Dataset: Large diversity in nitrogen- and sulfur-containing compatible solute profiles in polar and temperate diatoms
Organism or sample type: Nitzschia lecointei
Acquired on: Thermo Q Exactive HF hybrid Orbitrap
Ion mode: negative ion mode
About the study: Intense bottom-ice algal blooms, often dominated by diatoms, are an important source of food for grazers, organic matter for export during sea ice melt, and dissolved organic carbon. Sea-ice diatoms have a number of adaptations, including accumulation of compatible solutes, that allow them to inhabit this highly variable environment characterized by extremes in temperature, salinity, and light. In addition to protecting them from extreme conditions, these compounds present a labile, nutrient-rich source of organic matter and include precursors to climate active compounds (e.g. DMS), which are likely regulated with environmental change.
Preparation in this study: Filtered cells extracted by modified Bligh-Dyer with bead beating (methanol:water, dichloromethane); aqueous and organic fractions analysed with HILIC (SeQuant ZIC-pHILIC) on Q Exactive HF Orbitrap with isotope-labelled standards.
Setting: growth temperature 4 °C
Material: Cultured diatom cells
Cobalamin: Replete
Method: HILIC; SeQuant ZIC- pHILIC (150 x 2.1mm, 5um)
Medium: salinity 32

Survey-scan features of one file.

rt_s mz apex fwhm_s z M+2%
854 99.019 2.8e5 11 - -
854 173.046 1.4e5 9 - -
855 148.051 6.5e5 13 - -
855 131.035 5.4e5 13 - -
855 133.051 3.9e5 13 - -
855 66.009 3.3e5 10 - -
855 189.040 2.3e5 9 - -
855 149.046 2.2e5 11 - -
855 198.078 1.7e5 19 - -
855 160.051 1.5e5 11 - -
855 119.024 1.4e5 11 - -
855 165.078 1.1e5 6 - -
855 185.083 1.1e5 10 - -
855 160.062 1.0e5 9 - -
856 132.029 1.3e5 18 - -
857 123.019 1.5e5 13 - -
857 116.024 1.4e5 10 - -
857 138.019 7.5e4 8 - -
858 92.024 6.1e5 9 - -
858 90.009 1.9e5 11 - -
858 276.558 1.5e5 10 - -
858 138.937 1.4e5 19 - -
858 174.067 1.0e5 9 - -
859 93.008 1.8e5 9 - -
859 114.935 1.7e5 20 - -
859 146.035 1.5e5 10 - -
859 202.073 1.5e5 10 - -
859 171.011 1.4e5 13 - -
859 115.075 1.3e5 112 - -
859 80.916 1.0e5 5 - -
860 228.070 9.6e4 8 - -
861 206.163 1.0e5 14 - -
861 192.910 9.0e4 11 - -
862 60.967 6.4e5 6 - -
862 141.001 1.6e5 83 - -
862 209.009 1.5e5 15 - -
862 497.103 1.1e5 7 - -
863 60.869 3.3e5 7 - -
863 175.024 2.3e5 10 - -
863 108.039 1.2e5 9 - -
864 176.932 2.5e5 40 - -
864 227.470 2.2e5 63 - -
864 87.019 1.1e5 17 - -
865 117.928 1.5e5 58 - -
866 66.009 3.0e5 7 - -
866 93.008 2.2e5 3 - -
866 112.998 1.2e5 27 - -
867 236.871 1.2e5 14 - -
868 60.957 3.0e5 12 - -
868 91.021 1.8e5 60 - -
868 275.089 1.4e5 12 - -
868 239.871 1.1e5 6 - -
869 115.039 1.7e5 30 - -
869 238.870 1.6e5 26 - -
869 171.012 1.2e5 9 - -
869 157.011 9.1e4 7 - -
870 60.869 6.1e5 5 - -
870 240.871 2.4e5 26 - -
870 237.871 1.7e5 32 - -
870 234.872 1.6e5 30 - -
870 173.083 1.3e5 6 - -
871 117.018 1.9e5 24 - -
871 173.046 8.4e4 6 - -
872 61.005 2.7e5 14 - -
872 143.107 1.1e5 9 - -
873 61.017 4.5e5 10 - -
873 194.927 3.0e5 6 - -
873 216.909 2.3e5 5 - -
873 97.958 1.7e5 9 - -
873 192.023 1.2e5 9 - -
875 88.003 1.3e5 4 - -
875 339.904 1.1e5 32 - -
878 205.159 5.6e5 470 - -
878 61.027 3.4e5 30 - -
878 189.078 3.2e5 9 - -
878 386.034 2.1e5 11 - -
878 899.289 1.7e5 11 2 -
878 63.999 1.2e5 10 - -
879 122.035 6.7e5 7 - -
879 134.035 6.2e5 18 - -
879 175.062 5.1e5 9 - -
879 121.040 4.2e5 8 - -
879 152.046 2.1e5 9 - -
879 150.030 1.6e5 18 - -
879 140.046 1.3e5 13 - -
879 180.958 1.2e5 23 - -
880 114.935 1.5e5 15 - -
880 73.028 1.3e5 14 - -
880 183.067 1.1e5 7 - -
880 194.930 8.4e4 7 - -
882 66.009 6.0e5 7 - -
882 93.008 3.9e5 6 - -
883 60.957 3.1e5 39 - -
883 112.998 1.3e5 9 - -
884 84.008 1.9e5 60 - -
884 72.008 1.4e5 22 - -
885 99.925 2.1e5 6 - -
885 96.056 1.4e5 13 - -
887 60.869 6.8e5 11 - -
887 587.291 1.3e5 7 - -
887 90.009 4.5e5 5 - -
887 158.046 1.1e5 8 - -
888 157.051 6.3e5 5 - -
888 82.040 6.2e5 4 - -
888 123.055 5.8e5 5 - -
888 133.051 5.5e5 5 - -
888 159.067 5.4e5 13 - -
888 107.024 5.4e5 4 - -
888 95.024 4.9e5 4 - -
888 147.067 4.7e5 13 - -
888 121.040 4.4e5 5 - -
888 124.051 4.3e5 5 - -
888 162.067 4.1e5 4 - -
888 187.062 4.0e5 4 - -
888 108.019 3.8e5 13 - -
888 146.071 3.5e5 6 - -
888 177.078 3.4e5 4 - -
888 138.066 3.2e5 8 - -
888 173.046 2.7e5 15 - -
888 202.073 2.7e5 11 - -
888 116.024 2.6e5 9 - -
888 210.078 2.2e5 17 - -
888 216.089 2.1e5 14 - -
888 119.024 2.1e5 5 - -
888 135.055 2.0e5 11 - -
888 201.078 1.9e5 18 - -
888 225.089 1.9e5 15 - -
888 156.056 1.9e5 11 - -
888 94.029 1.9e5 26 - -
888 164.082 1.7e5 17 - -
888 100.039 1.6e5 10 - -
888 185.083 1.6e5 10 - -
888 174.067 1.4e5 11 - -
888 119.060 1.3e5 7 - -
888 110.024 1.3e5 16 - -
888 213.088 1.3e5 9 - -
889 234.923 1.2e5 13 - -
889 149.008 1.1e5 15 - -
891 60.967 5.5e5 21 - -
892 214.080 2.2e5 49 - -
893 143.107 1.7e5 11 - -
893 61.010 1.5e5 17 - -
893 191.057 1.1e5 9 - -
894 146.035 1.7e5 27 - -
895 100.039 1.3e5 19 - -
896 158.934 1.2e5 9 - -
897 61.017 3.6e5 19 - -
897 118.941 3.3e5 25 - -
897 61.005 2.3e5 13 - -
897 114.935 1.0e5 12 - -
900 82.040 6.6e5 4 - -
900 157.051 6.3e5 9 - -
900 171.067 6.3e5 5 - -
900 150.066 5.8e5 5 - -
900 107.024 5.6e5 4 - -
900 65.997 5.3e5 6 - -
900 95.024 5.3e5 7 - -
900 107.043 5.2e5 5 - -
900 175.062 5.1e5 5 - -
900 90.009 4.8e5 7 - -
900 108.019 3.9e5 7 - -
900 149.046 3.5e5 5 - -
900 138.066 3.3e5 4 - -
900 160.051 3.0e5 12 - -
900 111.019 3.0e5 11 - -
900 172.062 2.7e5 19 - -
900 190.073 2.4e5 9 - -
900 137.035 2.2e5 16 - -
900 173.083 2.2e5 12 - -
900 133.040 2.1e5 17 - -
900 108.056 2.0e5 28 - -
900 166.061 1.8e5 13 - -
900 110.043 1.5e5 33 - -
900 183.067 1.4e5 16 - -
900 190.974 1.4e5 8 - -
900 127.050 1.3e5 8 - -
900 96.056 1.3e5 10 - -
900 87.044 9.2e4 13 - -
901 118.040 6.4e5 5 - -
901 122.035 6.4e5 4 - -
901 163.062 6.2e5 7 - -
901 81.045 5.9e5 5 - -
901 159.067 4.6e5 5 - -
901 186.078 4.0e5 13 - -
901 61.027 3.7e5 11 - -
901 97.040 2.7e5 14 - -
901 87.019 1.6e5 27 - -
901 152.046 1.5e5 13 - -
905 114.935 1.6e5 11 - -
905 149.008 8.0e4 6 - -
906 166.054 1.7e5 102 - -
907 184.062 1.1e5 9 - -
907 60.957 2.7e5 13 - -
907 165.077 1.5e5 6 - -
907 206.163 1.0e5 8 - -
908 115.039 1.4e5 55 - -
909 134.981 1.5e5 28 - -
910 60.979 2.6e5 36 - -
910 112.039 1.1e5 8 - -
911 458.249 3.0e5 16 - -
